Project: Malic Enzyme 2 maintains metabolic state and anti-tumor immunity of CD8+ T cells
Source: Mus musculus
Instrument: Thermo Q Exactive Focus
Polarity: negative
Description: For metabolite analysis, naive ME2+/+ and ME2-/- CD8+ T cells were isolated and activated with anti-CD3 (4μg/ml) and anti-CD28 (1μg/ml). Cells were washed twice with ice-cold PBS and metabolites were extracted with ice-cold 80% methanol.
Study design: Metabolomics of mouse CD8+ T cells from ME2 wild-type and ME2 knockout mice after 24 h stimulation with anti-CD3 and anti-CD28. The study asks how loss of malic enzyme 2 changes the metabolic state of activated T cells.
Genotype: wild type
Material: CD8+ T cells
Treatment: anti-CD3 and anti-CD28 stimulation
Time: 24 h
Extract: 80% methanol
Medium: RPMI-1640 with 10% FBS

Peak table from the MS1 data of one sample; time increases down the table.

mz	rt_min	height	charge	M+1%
166.984	23.26	6.2e5	-	-
115.040	23.27	9.0e5	-	-
171.139	23.27	8.1e5	-	-
194.940	23.27	2.0e5	-	-
155.002	23.30	1.2e6	1	4
173.958	23.30	6.3e5	-	-
76.970	23.32	1.7e6	-	-
179.038	23.32	2.6e5	-	-
75.009	23.35	1.6e6	-	-
121.030	23.35	9.9e5	-	-
72.993	23.38	4.2e5	-	-
176.984	23.42	6.3e5	-	-
73.030	23.42	5.3e5	-	-
178.984	23.44	2.9e5	-	-
75.009	23.45	1.5e6	-	-
176.984	23.48	6.1e5	-	-
98.025	23.51	9.0e5	-	-
204.971	23.56	2.0e5	-	-
75.009	23.57	1.5e6	-	-
176.984	23.57	6.5e5	-	-
194.940	23.57	1.8e5	-	-
194.982	23.57	1.3e5	-	-
196.995	23.59	1.9e6	-	-
174.993	23.59	8.9e5	-	-
179.038	23.61	3.2e5	-	-
201.021	23.61	2.9e5	-	-
202.027	23.64	3.6e5	-	-
83.025	23.65	9.6e5	-	-
171.103	23.65	6.7e5	-	-
173.958	23.67	6.0e5	-	-
174.955	23.67	4.4e5	-	-
76.970	23.68	1.7e6	-	-
146.966	23.68	5.4e5	-	-
121.030	23.70	9.3e5	-	-
96.978	23.70	3.1e5	-	-
75.009	23.73	1.6e6	-	-
179.038	23.74	3.2e5	-	-
76.970	23.77	1.6e6	-	-
176.984	23.77	6.2e5	-	-
87.009	23.77	2.3e5	-	-
171.103	23.79	5.9e5	-	-
83.025	23.80	9.7e5	-	-
98.025	23.80	8.4e5	-	-
171.140	23.80	7.6e5	-	-
78.959	23.82	3.0e5	-	-
76.970	23.83	1.6e6	-	-
196.995	23.86	1.8e6	-	-
115.040	23.86	8.8e5	-	-
171.139	23.86	8.2e5	-	-
194.940	23.88	2.0e5	-	-
76.970	23.89	1.6e6	-	-
171.103	23.91	6.2e5	-	-
202.027	23.93	3.2e5	-	-
75.009	23.94	1.6e6	-	-
83.025	23.94	1.1e6	-	-
98.025	23.94	8.9e5	-	-
85.004	23.94	8.3e5	-	-
176.984	23.94	6.6e5	-	-
72.993	23.94	5.4e5	-	-
117.019	23.94	2.3e5	-	-
121.030	23.96	1.0e6	-	-
96.970	23.96	6.8e5	-	-
78.959	23.96	2.9e5	-	-
194.940	23.97	1.7e5	-	-
72.993	24.02	4.8e5	-	-
76.970	24.03	1.7e6	-	-
96.970	24.05	6.2e5	-	-
173.958	24.05	5.8e5	-	-
171.103	24.06	6.5e5	-	-
194.940	24.06	1.9e5	-	-
171.140	24.09	7.7e5	-	-
178.984	24.09	2.7e5	-	-
155.002	24.11	1.1e6	-	-
176.984	24.12	6.8e5	-	-
256.962	24.12	3.0e5	-	-
217.006	24.12	1.4e5	-	-
172.960	24.12	1.3e5	-	-
76.970	24.14	1.7e6	-	-
157.087	24.14	3.5e5	-	-
121.030	24.15	1.0e6	-	-
75.009	24.17	1.3e6	-	-
98.025	24.17	8.3e5	-	-
115.040	24.18	8.7e5	-	-
121.030	24.23	9.2e5	-	-
96.970	24.23	6.2e5	-	-
178.984	24.26	2.4e5	-	-
75.009	24.28	1.4e6	-	-
121.030	24.28	1.1e6	-	-
129.056	24.28	4.8e5	-	-
171.139	24.29	8.4e5	-	-
173.958	24.29	6.5e5	-	-
115.040	24.31	7.6e5	-	-
194.982	24.32	1.3e5	-	-
115.040	24.35	8.1e5	-	-
96.970	24.35	6.1e5	-	-
203.023	24.35	3.5e5	-	-
178.984	24.37	3.1e5	-	-
202.027	24.37	2.9e5	-	-
174.993	24.38	8.4e5	-	-
76.970	24.40	1.7e6	-	-
